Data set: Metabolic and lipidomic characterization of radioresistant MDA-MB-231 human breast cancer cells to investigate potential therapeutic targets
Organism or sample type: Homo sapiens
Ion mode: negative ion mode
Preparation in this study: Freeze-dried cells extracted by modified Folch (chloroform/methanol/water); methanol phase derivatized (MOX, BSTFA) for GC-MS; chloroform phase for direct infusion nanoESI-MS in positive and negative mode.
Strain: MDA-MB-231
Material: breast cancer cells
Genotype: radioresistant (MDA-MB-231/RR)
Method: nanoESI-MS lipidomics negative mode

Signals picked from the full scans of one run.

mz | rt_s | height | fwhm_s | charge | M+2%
582.4 | 98 | 6.6e3 | 2 | - | -
718.6 | 98 | 6.5e3 | 5 | - | -
613.7 | 98 | 5.2e3 | 3 | - | -
597.2 | 98 | 5.0e3 | 6 | - | -
600.0 | 98 | 4.6e3 | 12 | - | -
556.5 | 98 | 4.1e3 | 6 | - | -
1038.8 | 98 | 3.9e3 | 7 | - | -
577.1 | 98 | 3.7e3 | 10 | - | -
569.1 | 98 | 3.4e3 | 7 | - | -
744.5 | 98 | 2.9e3 | 2 | - | -
1068.6 | 99 | 5.3e3 | 1 | - | -
861.5 | 99 | 3.6e3 | 9 | - | -
404.3 | 99 | 3.4e3 | 3 | - | -
1043.0 | 99 | 3.2e3 | 5 | - | -
510.0 | 99 | 3.0e3 | 5 | - | -
1114.3 | 99 | 3.0e3 | 2 | - | -
818.6 | 99 | 6.2e3 | 1 | - | -
764.3 | 99 | 3.5e3 | 4 | - | -
553.2 | 99 | 3.3e3 | 7 | - | -
635.2 | 99 | 3.2e3 | 1 | - | -
790.1 | 99 | 5.3e3 | 5 | 1 | -
511.1 | 99 | 4.3e3 | 4 | - | -
1042.5 | 99 | 3.5e3 | 1 | - | -
811.3 | 99 | 3.5e3 | 10 | - | -
599.2 | 99 | 3.4e3 | 9 | - | -
864.5 | 99 | 3.3e3 | 3 | - | -
1085.7 | 99 | 3.2e3 | 4 | - | -
1070.0 | 99 | 3.1e3 | 2 | - | -
534.6 | 99 | 5.2e3 | 3 | - | -
804.4 | 99 | 4.0e3 | 10 | - | -
604.9 | 99 | 4.0e3 | 12 | - | -
1060.7 | 99 | 3.5e3 | 14 | - | -
1093.1 | 99 | 3.1e3 | 3 | - | -
609.8 | 99 | 6.7e3 | 1 | - | -
539.1 | 99 | 5.9e3 | 3 | 1 | -
1067.1 | 99 | 5.7e3 | 12 | - | -
1112.6 | 99 | 3.2e3 | 1 | - | -
773.7 | 99 | 2.9e3 | 5 | - | -
511.5 | 99 | 2.9e3 | 1 | - | -
606.9 | 99 | 6.8e3 | 13 | - | -
576.1 | 99 | 5.5e3 | 12 | - | -
719.7 | 99 | 4.2e3 | 3 | - | -
556.9 | 99 | 5.8e3 | 13 | - | -
1043.6 | 99 | 3.6e3 | 7 | - | -
865.5 | 99 | 3.5e3 | 3 | - | -
641.0 | 99 | 3.4e3 | 9 | - | -
811.3 | 99 | 3.3e3 | 8 | - | -
830.7 | 99 | 3.2e3 | 7 | - | -
625.3 | 99 | 3.1e3 | 4 | - | -
641.9 | 99 | 3.1e3 | 10 | - | -
586.4 | 99 | 7.1e3 | 1 | - | -
576.3 | 99 | 5.4e3 | 4 | - | -
809.6 | 99 | 5.3e3 | 8 | - | -
550.2 | 99 | 5.2e3 | 4 | - | -
558.2 | 99 | 5.0e3 | 9 | - | -
758.9 | 99 | 5.0e3 | 8 | - | -
633.8 | 99 | 3.6e3 | 5 | - | -
886.6 | 100 | 6.8e3 | 8 | - | -
561.0 | 100 | 6.5e3 | 2 | - | -
595.6 | 100 | 4.8e3 | 1 | - | -
577.6 | 100 | 4.7e3 | 4 | - | -
642.1 | 100 | 4.2e3 | 3 | - | -
837.4 | 100 | 3.7e3 | 4 | - | -
606.6 | 100 | 5.6e3 | 2 | - | -
560.7 | 100 | 5.4e3 | 2 | - | -
819.7 | 100 | 4.9e3 | 3 | - | -
614.4 | 100 | 4.6e3 | 1 | - | -
1012.5 | 100 | 3.8e3 | 5 | - | -
1060.2 | 100 | 3.6e3 | 3 | - | -
775.4 | 100 | 3.1e3 | 10 | - | -
629.5 | 100 | 2.9e3 | 3 | - | -
748.5 | 100 | 6.7e3 | 6 | - | -
534.3 | 100 | 5.4e3 | 7 | - | -
835.5 | 100 | 4.4e3 | 2 | - | -
721.6 | 100 | 3.0e3 | 3 | - | -
612.6 | 100 | 6.3e3 | 4 | - | -
614.2 | 100 | 5.1e3 | 4 | - | -
1040.5 | 100 | 5.0e3 | 11 | - | -
615.1 | 100 | 4.3e3 | 10 | - | -
1014.6 | 100 | 3.9e3 | 4 | - | -
1084.6 | 100 | 3.4e3 | 1 | - | -
816.4 | 100 | 3.4e3 | 5 | - | -
1054.8 | 100 | 3.2e3 | 2 | - | -
639.3 | 100 | 3.2e3 | 2 | - | -
744.6 | 100 | 3.0e3 | 3 | - | -
1059.6 | 100 | 3.0e3 | 4 | - | -
1035.3 | 100 | 2.9e3 | 7 | - | -
587.7 | 100 | 5.0e3 | 2 | 1 | -
552.1 | 100 | 4.1e3 | 4 | - | -
618.1 | 100 | 3.8e3 | 9 | - | -
1096.7 | 100 | 3.2e3 | 2 | 1 | -
1055.1 | 100 | 3.0e3 | 1 | - | -
745.6 | 100 | 3.0e3 | 6 | - | -
627.2 | 100 | 2.9e3 | 2 | - | -
592.2 | 100 | 6.4e3 | 5 | 1 | -
784.0 | 100 | 6.2e3 | 12 | - | -
590.1 | 100 | 6.1e3 | 8 | - | -
600.1 | 100 | 4.6e3 | 5 | - | -
1070.5 | 100 | 3.5e3 | 3 | 1 | -
628.2 | 100 | 3.4e3 | 3 | - | -
816.4 | 100 | 3.2e3 | 7 | - | -
568.2 | 100 | 7.0e3 | 6 | - | -
551.8 | 100 | 3.7e3 | 2 | - | -
764.5 | 100 | 3.6e3 | 11 | - | -
510.8 | 100 | 3.6e3 | 1 | - | -
750.7 | 100 | 3.4e3 | 3 | - | -
838.6 | 100 | 3.3e3 | 3 | - | -
551.7 | 100 | 3.1e3 | 5 | - | -
597.1 | 100 | 5.6e3 | 8 | - | -
1070.7 | 100 | 3.3e3 | 2 | - | -
1039.0 | 100 | 3.2e3 | 4 | - | -
568.4 | 101 | 5.7e3 | 2 | - | -
538.5 | 101 | 4.6e3 | 2 | - | -
719.5 | 101 | 4.2e3 | 4 | - | -
588.4 | 101 | 3.8e3 | 1 | - | -
819.0 | 101 | 3.4e3 | 1 | - | -
1052.3 | 101 | 3.1e3 | 6 | - | -
1095.5 | 101 | 3.0e3 | 1 | - | -
534.6 | 101 | 6.0e3 | 3 | - | -
810.3 | 101 | 4.8e3 | 3 | - | -
722.5 | 101 | 3.9e3 | 16 | - | -
508.6 | 101 | 3.7e3 | 7 | - | -
1086.5 | 101 | 3.5e3 | 6 | - | -
1069.3 | 101 | 3.4e3 | 5 | - | -
604.7 | 101 | 3.3e3 | 15 | - | -
758.3 | 101 | 6.3e3 | 5 | - | -
597.6 | 101 | 4.7e3 | 6 | - | -
1014.4 | 101 | 4.1e3 | 3 | - | -
720.6 | 101 | 3.9e3 | 5 | - | -
623.8 | 101 | 3.3e3 | 16 | - | -
747.6 | 101 | 7.1e3 | 5 | - | -
596.5 | 101 | 5.8e3 | 1 | - | -
833.6 | 101 | 5.0e3 | 6 | - | -
749.5 | 101 | 3.6e3 | 7 | - | -
845.3 | 101 | 2.9e3 | 2 | - | -
1067.8 | 101 | 6.7e3 | 8 | - | -
809.2 | 101 | 6.0e3 | 1 | - | -
592.1 | 101 | 5.8e3 | 3 | - | -
784.7 | 101 | 5.8e3 | 6 | - | -
550.9 | 101 | 4.1e3 | 8 | - | -
1041.1 | 101 | 3.5e3 | 1 | - | -
1085.8 | 101 | 3.3e3 | 6 | - | -
533.7 | 101 | 3.3e3 | 3 | - | -
833.7 | 101 | 5.1e3 | 5 | - | -
590.2 | 101 | 4.9e3 | 10 | - | -
606.3 | 101 | 3.5e3 | 1 | - | -
781.7 | 101 | 3.0e3 | 12 | - | -
592.4 | 101 | 5.4e3 | 3 | - | -
560.5 | 101 | 5.2e3 | 2 | - | -
831.3 | 101 | 5.1e3 | 15 | - | -
762.4 | 101 | 4.9e3 | 8 | 1 | -
539.9 | 101 | 3.8e3 | 9 | - | -
509.0 | 101 | 3.7e3 | 6 | - | -
533.0 | 101 | 3.2e3 | 4 | - | -
792.3 | 101 | 3.1e3 | 7 | - | -
626.2 | 102 | 4.2e3 | 6 | 1 | -
578.9 | 102 | 4.1e3 | 4 | - | -
1061.2 | 102 | 3.5e3 | 4 | - | -
1043.3 | 102 | 3.0e3 | 3 | - | -
623.5 | 102 | 2.9e3 | 3 | - | -
608.7 | 102 | 7.2e3 | 3 | - | -
595.4 | 102 | 6.7e3 | 3 | - | -
886.5 | 102 | 6.5e3 | 4 | 1 | -
539.1 | 102 | 6.0e3 | 8 | - | -
613.2 | 102 | 5.1e3 | 2 | - | -
1071.1 | 102 | 4.1e3 | 4 | - | -
1060.5 | 102 | 3.6e3 | 7 | - | -
837.4 | 102 | 3.2e3 | 3 | - | -
1071.8 | 102 | 3.0e3 | 2 | - | -
558.7 | 102 | 6.1e3 | 11 | - | -
593.5 | 102 | 6.0e3 | 4 | - | -
832.1 | 102 | 5.5e3 | 16 | - | -
611.5 | 102 | 5.4e3 | 2 | - | -
806.0 | 102 | 5.0e3 | 4 | - | -
1064.4 | 102 | 4.9e3 | 9 | - | -
630.4 | 102 | 4.9e3 | 11 | - | -
766.5 | 102 | 4.9e3 | 6 | - | -
588.2 | 102 | 4.6e3 | 4 | - | -
511.2 | 102 | 4.6e3 | 3 | - | -
1037.8 | 102 | 4.0e3 | 7 | - | -
776.5 | 102 | 3.9e3 | 9 | - | -
783.5 | 102 | 3.4e3 | 1 | - | -
864.5 | 102 | 3.3e3 | 7 | - | -
1039.4 | 102 | 3.2e3 | 1 | - | -
1053.2 | 102 | 3.1e3 | 8 | - | -
1083.9 | 102 | 3.1e3 | 4 | - | -
838.3 | 102 | 3.1e3 | 4 | - | -
554.3 | 102 | 2.9e3 | 5 | - | -
1062.7 | 102 | 4.1e3 | 12 | - | -
625.9 | 102 | 3.6e3 | 3 | - | -
576.5 | 102 | 3.5e3 | 2 | - | -
536.0 | 102 | 6.7e3 | 12 | - | -
810.9 | 102 | 4.3e3 | 3 | - | -
817.9 | 102 | 3.9e3 | 1 | - | -
1038.0 | 102 | 3.0e3 | 4 | - | -
1067.1 | 102 | 7.0e3 | 17 | - | -
580.6 | 102 | 4.3e3 | 4 | - | -
589.0 | 102 | 4.2e3 | 6 | - | -
581.4 | 102 | 4.0e3 | 4 | - | -
1062.9 | 102 | 3.9e3 | 12 | - | -
1096.1 | 102 | 3.5e3 | 3 | 1 | -
636.9 | 102 | 3.1e3 | 2 | - | -
1055.3 | 102 | 2.9e3 | 3 | - | -
567.0 | 102 | 5.4e3 | 9 | - | -
617.0 | 102 | 4.8e3 | 10 | - | -
593.3 | 102 | 4.3e3 | 8 | - | -
404.2 | 102 | 3.1e3 | 2 | - | -
615.2 | 102 | 4.8e3 | 5 | - | -
618.0 | 102 | 4.2e3 | 6 | - | -
1041.7 | 102 | 3.6e3 | 15 | - | -
837.8 | 102 | 2.9e3 | 1 | - | -
758.1 | 103 | 6.5e3 | 14 | - | -
1064.4 | 103 | 5.2e3 | 5 | - | -
783.4 | 103 | 4.1e3 | 7 | - | -
560.7 | 103 | 7.0e3 | 1 | - | -
818.3 | 103 | 6.8e3 | 6 | - | -
615.1 | 103 | 5.1e3 | 4 | - | -
509.2 | 103 | 4.2e3 | 3 | - | -
774.4 | 103 | 3.8e3 | 8 | - | -
863.5 | 103 | 3.6e3 | 4 | - | -
757.3 | 103 | 3.6e3 | 6 | - | -
721.6 | 103 | 3.3e3 | 5 | - | -
668.1 | 103 | 3.1e3 | 4 | - | -
1111.3 | 103 | 2.9e3 | 2 | - | -
1066.5 | 103 | 5.9e3 | 2 | - | -
886.6 | 103 | 5.7e3 | 6 | - | -
605.2 | 103 | 4.1e3 | 2 | - | -
792.4 | 103 | 3.4e3 | 4 | - | -
1056.7 | 103 | 3.2e3 | 4 | - | -
772.4 | 103 | 3.1e3 | 5 | - | -
809.6 | 103 | 5.3e3 | 5 | - | -
630.8 | 103 | 4.7e3 | 4 | - | -
613.3 | 103 | 4.4e3 | 3 | - | -
791.5 | 103 | 4.0e3 | 4 | - | -
1034.4 | 103 | 2.9e3 | 2 | - | -
805.4 | 103 | 6.4e3 | 5 | - | -
1040.7 | 103 | 5.0e3 | 6 | - | -
667.1 | 103 | 4.7e3 | 3 | - | -
598.3 | 103 | 3.8e3 | 13 | - | -
845.5 | 103 | 3.5e3 | 4 | - | -
809.4 | 103 | 6.0e3 | 1 | - | -
550.2 | 103 | 5.0e3 | 4 | - | -
830.9 | 103 | 4.0e3 | 4 | - | -
589.3 | 103 | 3.6e3 | 3 | - | -
1032.8 | 103 | 3.2e3 | 1 | - | -
648.1 | 103 | 2.9e3 | 4 | - | -
639.6 | 103 | 4.1e3 | 5 | - | -
509.3 | 103 | 3.7e3 | 2 | - | -
744.6 | 103 | 3.1e3 | 1 | - | -
732.2 | 103 | 2.9e3 | 5 | - | -
552.0 | 103 | 4.1e3 | 8 | - | -
1087.4 | 103 | 3.9e3 | 12 | - | -
888.6 | 103 | 3.7e3 | 10 | - | -
830.2 | 103 | 3.2e3 | 4 | - | -
567.5 | 103 | 3.1e3 | 1 | - | -
818.5 | 104 | 6.7e3 | 4 | - | -
538.6 | 104 | 4.0e3 | 5 | - | -
1070.8 | 104 | 3.5e3 | 1 | - | -
844.4 | 104 | 3.2e3 | 6 | - | -
1012.9 | 104 | 3.0e3 | 2 | - | -
747.7 | 104 | 5.6e3 | 1 | 1 | -
718.5 | 104 | 5.4e3 | 3 | - | -
538.9 | 104 | 4.9e3 | 3 | - | -
558.3 | 104 | 4.7e3 | 1 | - | -
750.5 | 104 | 4.7e3 | 11 | - | -
582.1 | 104 | 6.0e3 | 7 | - | -
805.0 | 104 | 4.2e3 | 1 | - | -
1052.4 | 104 | 3.7e3 | 2 | - | -
1053.7 | 104 | 3.6e3 | 3 | - | -
1084.6 | 104 | 3.0e3 | 5 | - | -
885.1 | 104 | 5.1e3 | 1 | - | -
804.3 | 104 | 4.5e3 | 7 | - | -
1038.4 | 104 | 3.1e3 | 5 | - | -
568.1 | 104 | 7.1e3 | 5 | - | -
1067.5 | 104 | 6.2e3 | 8 | - | -
577.5 | 104 | 4.8e3 | 3 | - | -
580.3 | 104 | 4.1e3 | 1 | - | -
634.1 | 104 | 3.8e3 | 5 | - | -
746.5 | 104 | 3.7e3 | 4 | - | -
556.2 | 104 | 3.6e3 | 7 | - | -
774.4 | 104 | 3.5e3 | 4 | - | -
629.3 | 104 | 3.3e3 | 1 | - | -
648.1 | 104 | 3.3e3 | 4 | - | -
1094.6 | 104 | 3.2e3 | 6 | - | -
1034.8 | 104 | 3.1e3 | 2 | - | -
1036.2 | 104 | 3.1e3 | 7 | - | -
642.1 | 104 | 4.3e3 | 7 | - | -
757.5 | 104 | 3.8e3 | 3 | - | -
888.5 | 104 | 3.3e3 | 3 | - | -
764.5 | 104 | 3.2e3 | 6 | 1 | -
778.5 | 104 | 3.0e3 | 6 | - | -
627.2 | 104 | 3.0e3 | 2 | - | -
628.2 | 104 | 3.0e3 | 5 | - | -
608.1 | 104 | 6.9e3 | 1 | - | -
718.6 | 104 | 6.2e3 | 4 | 1 | -
568.4 | 104 | 5.8e3 | 2 | - | -
630.9 | 104 | 5.1e3 | 12 | - | -
1064.9 | 104 | 4.4e3 | 2 | - | -
1085.0 | 104 | 4.3e3 | 8 | - | -
1069.3 | 104 | 4.0e3 | 7 | - | -
575.8 | 104 | 3.9e3 | 2 | - | -
556.9 | 104 | 5.1e3 | 10 | - | -
600.0 | 104 | 4.9e3 | 13 | - | -
1069.7 | 104 | 4.7e3 | 5 | - | -
630.5 | 104 | 4.4e3 | 7 | - | -
819.4 | 104 | 4.2e3 | 5 | - | -
836.7 | 104 | 3.5e3 | 6 | 1 | -
1088.9 | 104 | 3.4e3 | 2 | 1 | -
1079.2 | 104 | 3.2e3 | 3 | 1 | -
831.0 | 105 | 4.5e3 | 2 | - | -
1088.3 | 105 | 4.4e3 | 20 | - | -
832.7 | 105 | 4.1e3 | 4 | - | -
1059.9 | 105 | 3.6e3 | 9 | - | -
862.6 | 105 | 3.1e3 | 7 | - | -
833.2 | 105 | 4.4e3 | 6 | - | -
642.3 | 105 | 3.9e3 | 1 | - | -
749.5 | 105 | 3.8e3 | 7 | - | -
591.0 | 105 | 3.8e3 | 6 | - | -
618.0 | 105 | 3.7e3 | 6 | - | -
775.5 | 105 | 3.4e3 | 12 | - | -
1110.0 | 105 | 3.2e3 | 1 | 1 | -
1061.2 | 105 | 3.1e3 | 7 | - | -
883.5 | 105 | 3.0e3 | 5 | - | -
810.1 | 105 | 6.9e3 | 13 | 1 | -
887.6 | 105 | 6.6e3 | 5 | - | -
635.0 | 105 | 4.9e3 | 2 | - | -
830.6 | 105 | 3.8e3 | 9 | - | -
581.3 | 105 | 3.7e3 | 18 | - | -
1032.5 | 105 | 3.6e3 | 3 | - | -
576.7 | 105 | 3.3e3 | 2 | - | -
548.1 | 105 | 3.2e3 | 2 | - | -
592.0 | 105 | 6.6e3 | 4 | - | -
640.1 | 105 | 6.5e3 | 8 | 1 | -
747.5 | 105 | 6.0e3 | 4 | - | -
596.7 | 105 | 5.8e3 | 1 | - | -
1068.9 | 105 | 5.3e3 | 14 | - | -
534.6 | 105 | 5.2e3 | 3 | - | -
863.8 | 105 | 4.5e3 | 3 | - | -
630.1 | 105 | 4.2e3 | 4 | - | -
883.6 | 105 | 3.3e3 | 5 | - | -
742.6 | 105 | 3.2e3 | 4 | - | -
812.4 | 105 | 3.1e3 | 10 | - | -
775.7 | 105 | 3.0e3 | 3 | - | -
805.7 | 105 | 6.3e3 | 14 | - | -
757.7 | 105 | 5.3e3 | 9 | - | -
552.1 | 105 | 4.2e3 | 9 | - | -
1061.8 | 105 | 3.9e3 | 3 | - | -
591.4 | 105 | 3.4e3 | 9 | - | -
1056.2 | 105 | 3.4e3 | 5 | - | -
783.1 | 105 | 3.2e3 | 3 | - | -
744.6 | 105 | 3.1e3 | 3 | - | -
1054.3 | 105 | 3.1e3 | 7 | 1 | -
1087.2 | 105 | 5.1e3 | 7 | 1 | -
509.0 | 105 | 4.3e3 | 3 | - | -
865.5 | 105 | 3.4e3 | 2 | - | -
577.8 | 105 | 6.4e3 | 3 | - | -
580.2 | 105 | 6.1e3 | 10 | - | -
630.3 | 105 | 5.1e3 | 1 | 1 | -
836.4 | 105 | 4.7e3 | 13 | - | -
626.4 | 105 | 3.6e3 | 4 | - | -
1073.5 | 105 | 2.9e3 | 1 | - | -
1115.0 | 105 | 4.1e3 | 2 | - | -
510.2 | 105 | 3.9e3 | 7 | - | -
767.5 | 105 | 3.0e3 | 2 | - | -
831.7 | 106 | 5.0e3 | 2 | - | -
560.4 | 106 | 4.5e3 | 2 | - | -
589.7 | 106 | 3.7e3 | 6 | - | -
1059.6 | 106 | 3.1e3 | 4 | - | -
637.2 | 106 | 3.0e3 | 6 | - | -
593.6 | 106 | 7.2e3 | 3 | - | -
557.1 | 106 | 6.2e3 | 7 | - | -
835.3 | 106 | 4.9e3 | 2 | - | -
1041.8 | 106 | 4.9e3 | 11 | - | -
569.2 | 106 | 3.8e3 | 8 | 1 | -
533.1 | 106 | 3.4e3 | 7 | - | -
1082.3 | 106 | 3.3e3 | 3 | - | -
655.0 | 106 | 3.1e3 | 13 | - | -
783.6 | 106 | 5.5e3 | 4 | - | -
1038.3 | 106 | 4.2e3 | 6 | - | -
511.6 | 106 | 3.2e3 | 1 | - | -
1095.6 | 106 | 3.1e3 | 3 | - | -
810.4 | 106 | 5.7e3 | 8 | - | -
832.9 | 106 | 4.9e3 | 7 | - | -
551.0 | 106 | 4.2e3 | 8 | - | -
579.0 | 106 | 3.7e3 | 3 | - | -
576.6 | 106 | 3.6e3 | 7 | - | -
816.5 | 106 | 3.2e3 | 6 | - | -
1052.6 | 106 | 3.0e3 | 2 | - | -
1065.8 | 106 | 6.3e3 | 12 | - | -
551.2 | 106 | 4.2e3 | 7 | - | -
1086.7 | 106 | 3.9e3 | 4 | - | -
810.7 | 106 | 3.8e3 | 1 | - | -
1065.5 | 106 | 5.5e3 | 7 | - | -
834.5 | 106 | 4.8e3 | 1 | - | -
511.2 | 106 | 4.4e3 | 4 | - | -
668.2 | 106 | 3.7e3 | 5 | - | -
776.5 | 106 | 3.3e3 | 7 | - | -
606.2 | 106 | 5.6e3 | 2 | - | -
609.6 | 106 | 5.1e3 | 1 | - | -
863.6 | 106 | 5.0e3 | 5 | - | -
